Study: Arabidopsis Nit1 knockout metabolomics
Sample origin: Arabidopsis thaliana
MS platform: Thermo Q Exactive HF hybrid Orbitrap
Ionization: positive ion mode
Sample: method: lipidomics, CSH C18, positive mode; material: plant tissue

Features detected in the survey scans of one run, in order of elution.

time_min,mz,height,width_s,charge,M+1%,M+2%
9.84,135.084,3.4e5,19,-,-,-
9.84,682.651,1.7e6,4,1,44,11
9.84,687.606,8.1e5,5,-,-,-
9.84,966.828,5.1e5,3,1,75,-
9.84,852.795,4.2e5,3,1,53,-
9.84,971.782,3.8e5,4,1,82,-
9.84,258.150,3.6e5,18,-,-,-
9.84,889.547,3.3e5,2,2,102,-
9.84,214.031,3.0e5,8,-,-,-
9.84,435.322,2.8e5,8,-,-,-
9.84,429.241,2.7e5,12,1,20,-
9.87,688.609,4.2e5,4,-,-,-
9.89,213.233,2.8e5,3,-,-,-
9.90,812.729,1.1e6,3,1,63,19
9.90,545.509,5.8e5,3,1,55,-
9.90,817.685,5.7e5,3,1,70,-
9.90,411.786,4.3e5,3,2,39,-
9.90,279.174,3.8e5,33,-,-,-
9.90,395.368,3.2e5,3,1,19,-
9.90,695.575,8.1e5,3,1,46,9
9.90,1143.370,7.3e5,3,1,89,58
9.90,1142.369,5.9e5,4,-,-,-
9.90,690.620,4.1e5,3,1,53,-
9.93,704.635,2.7e5,4,1,55,-
9.95,142.004,2.9e5,22,-,-,-
9.96,709.591,6.2e5,5,1,52,10
9.96,214.070,3.4e5,17,-,-,-
9.96,214.953,3.3e5,4,-,-,-
9.96,213.232,3.3e5,4,-,-,-
10.00,477.446,3.6e5,3,1,33,-
10.00,779.668,3.0e5,3,-,-,-
10.01,774.713,3.4e5,3,1,65,-
10.02,545.509,2.0e6,4,1,49,9
10.02,817.685,8.9e5,4,1,72,-
10.03,150.027,3.1e6,3,-,-,-
10.06,198.177,2.7e5,7,-,-,-
10.06,149.020,5.8e5,3,-,-,-
10.07,872.771,3.5e6,4,1,55,23
10.07,851.711,5.0e5,3,1,69,-
10.07,135.084,3.1e5,8,-,-,-
10.08,877.727,2.3e6,4,1,51,18
10.08,898.787,2.1e6,4,1,61,27
10.08,834.713,1.8e6,3,1,65,19
10.08,846.756,8.6e5,4,1,49,22
10.08,839.670,5.7e5,3,1,41,-
10.08,265.144,2.8e5,7,-,-,-
10.08,903.742,1.3e6,4,1,72,22
10.10,683.575,6.3e5,4,1,55,-
10.10,1016.835,4.3e5,5,1,30,-
10.11,214.071,3.2e5,6,-,-,-
10.13,1014.829,1.5e6,12,1,71,-
10.13,1019.784,1.1e6,9,1,81,34
10.13,1022.891,4.7e5,6,1,74,26
10.13,1028.849,3.7e5,4,1,35,-
10.13,678.620,3.6e5,4,-,-,-
10.13,747.608,3.1e5,3,-,-,-
10.13,383.368,3.1e5,4,-,-,-
10.14,214.031,3.2e5,4,-,-,-
10.15,214.074,6.9e5,4,-,-,-
10.15,214.109,4.5e5,3,-,-,-
10.15,214.145,3.7e5,2,-,-,-
10.15,135.084,2.7e5,4,-,-,-
10.16,924.803,5.3e5,5,1,71,48
10.16,1027.845,4.2e5,5,-,-,-
10.16,929.758,3.4e5,4,1,75,-
10.17,131.163,2.4e6,10,-,-,-
10.19,686.646,1.6e6,4,1,51,-
10.19,691.601,4.1e5,4,1,58,-
10.19,756.723,3.2e5,3,1,49,-
10.20,210.313,2.7e5,36,-,-,-
10.23,425.802,3.3e5,3,2,64,-
10.24,131.163,2.5e6,12,-,-,-
10.26,994.860,1.2e6,3,1,78,-
10.26,999.815,1.1e6,4,1,84,28
10.26,749.623,4.1e5,4,1,40,-
10.28,996.866,3.4e5,4,-,-,-
10.29,214.109,3.6e5,4,-,-,-
10.29,198.177,2.7e5,5,-,-,-
10.30,214.102,1.6e6,43,-,-,-
10.30,213.233,3.2e5,3,-,-,-
10.30,214.952,3.1e5,3,-,-,-
10.31,713.564,3.0e5,5,-,-,-
10.32,840.761,3.3e6,4,1,61,16
10.32,545.509,2.0e6,4,1,40,13
10.32,845.716,1.7e6,4,1,64,25
10.32,395.368,6.9e5,5,1,31,-
10.32,1000.853,6.0e5,4,1,78,30
10.32,1005.804,2.8e5,4,1,92,25
10.34,130.161,5.6e5,5,-,-,-
10.35,964.813,4.5e5,2,1,56,-
10.36,711.606,1.1e6,3,1,61,18
10.36,409.383,1.0e6,4,1,33,-
10.36,706.651,3.9e5,4,1,66,-
10.36,969.767,2.9e5,3,1,69,-
10.36,150.027,3.4e6,4,1,3,-
10.40,214.109,3.6e5,7,-,-,-
10.40,214.031,3.1e5,9,-,-,-
10.41,477.446,1.1e6,4,-,-,-
10.41,848.772,8.0e5,4,1,63,21
10.41,755.669,6.8e5,4,1,55,18
10.41,750.713,5.9e5,4,1,50,-
10.41,853.726,5.4e5,4,1,61,-
10.43,478.450,3.9e5,4,-,-,-
10.45,900.803,1.1e6,5,1,52,16
10.45,874.787,8.7e5,4,1,67,28
10.45,905.758,6.1e5,6,1,64,-
10.45,879.743,5.6e5,4,1,70,26
10.47,214.035,3.5e5,13,-,-,-
10.48,214.071,4.1e5,9,-,-,-
10.50,214.080,1.9e6,23,-,-,-
10.50,279.145,4.8e5,7,-,-,-
10.50,198.177,3.0e5,4,-,-,-
10.50,213.231,3.0e5,4,-,-,-
10.50,711.606,2.9e5,4,1,69,-
10.50,214.954,3.2e5,4,-,-,-
10.50,214.067,2.9e5,4,-,-,-
10.53,685.591,9.4e5,4,1,46,17
10.53,383.368,5.0e5,4,1,29,-
10.53,186.055,3.0e5,3,-,-,-
10.53,680.635,3.8e5,3,1,45,-
10.55,206.894,2.8e5,20,-,-,-
10.57,209.081,1.6e6,5,-,-,-
10.57,579.294,4.3e5,17,1,42,-
10.58,131.163,2.4e6,3,-,-,-
10.60,926.818,3.7e5,5,1,78,21
10.61,214.953,3.2e5,4,-,-,-
10.61,213.232,3.2e5,3,-,-,-
10.61,371.241,3.1e5,18,-,-,-
10.62,790.745,7.9e5,3,1,55,19
10.62,795.700,4.3e5,3,1,80,-
10.64,816.760,7.1e5,3,1,52,11
10.64,821.716,4.6e5,3,1,65,-
10.65,1027.847,8.5e5,4,1,82,29
10.65,409.383,7.5e5,3,1,30,-
10.65,784.550,3.9e5,4,1,53,-
10.65,392.778,3.1e5,3,2,39,-
10.66,1022.892,8.7e5,5,1,85,33
10.66,749.624,3.4e5,4,1,68,-
10.66,978.849,2.7e5,3,1,68,-
10.66,842.776,2.8e6,4,1,60,18
10.66,847.732,1.4e6,4,1,66,24
10.67,217.967,2.7e5,4,-,-,-
10.67,214.147,4.0e5,22,-,-,-
10.67,135.084,3.5e5,10,-,-,-
10.72,327.305,3.4e5,4,-,-,-
10.73,795.700,1.4e6,4,1,56,18
10.73,562.536,5.1e5,3,1,43,-
10.73,715.581,3.0e5,3,1,63,-
10.73,214.102,1.5e6,21,-,-,-
10.73,214.112,2.7e5,14,-,-,-
10.74,214.035,3.8e5,3,-,-,-
10.74,214.150,2.8e5,4,-,-,-
10.75,130.162,4.5e5,4,-,-,-
10.75,885.747,3.6e5,2,1,55,-
10.76,131.163,2.8e6,6,-,-,-
10.76,992.845,1.7e6,5,1,67,-
10.76,997.800,1.2e6,6,1,73,29
10.76,880.792,9.1e5,3,1,54,21
10.76,747.609,4.2e5,5,1,71,-
10.76,214.071,3.9e5,5,-,-,-
10.76,149.017,3.0e5,12,-,-,-
10.77,876.802,3.1e5,7,-,-,-
10.78,135.084,3.1e5,4,-,-,-
10.78,217.970,2.7e5,8,-,-,-
10.78,210.313,2.8e5,9,-,-,-
10.80,902.818,4.2e5,7,1,68,-
10.81,142.004,2.9e5,14,-,-,-
10.83,129.102,5.5e5,220,-,-,-
10.84,135.084,3.1e5,4,-,-,-
10.84,198.177,2.7e5,4,-,-,-
10.85,131.163,2.6e6,12,-,-,-
10.85,994.851,4.7e5,2,1,17,-
10.85,371.241,2.9e5,4,-,-,-
10.86,192.139,3.1e5,38,-,-,-
10.87,214.112,3.1e5,5,-,-,-
10.87,142.004,2.9e5,3,-,-,-
10.88,214.149,3.7e5,3,-,-,-
10.90,226.952,1.1e6,153,-,-,-
10.90,132.138,6.4e5,175,-,-,-
10.90,279.174,4.0e5,7,-,-,-
10.90,928.833,3.0e5,3,1,77,-
10.92,214.956,2.9e5,6,-,-,-
10.92,130.161,4.3e5,8,-,-,-
10.92,213.229,3.0e5,2,-,-,-
10.93,978.865,6.8e5,4,-,-,-
10.93,983.820,2.8e5,4,1,79,-
10.95,210.315,2.9e5,12,-,-,-
10.95,217.455,3.1e5,1,-,-,-
10.95,214.030,2.8e5,12,-,-,-
10.96,868.828,7.5e5,3,-,-,-
10.96,979.868,5.7e5,4,1,96,47
10.96,939.912,5.4e5,4,1,53,-
10.97,890.762,4.2e5,4,1,84,-
10.97,830.776,4.1e5,4,1,53,-
11.00,691.419,3.2e5,3,1,27,-
11.01,317.115,1.0e6,19,-,-,-
11.01,579.294,6.4e5,3,-,-,-
11.01,338.233,4.3e5,43,-,-,-
11.01,435.322,3.3e5,6,-,-,-
11.01,663.454,2.9e5,3,-,-,-
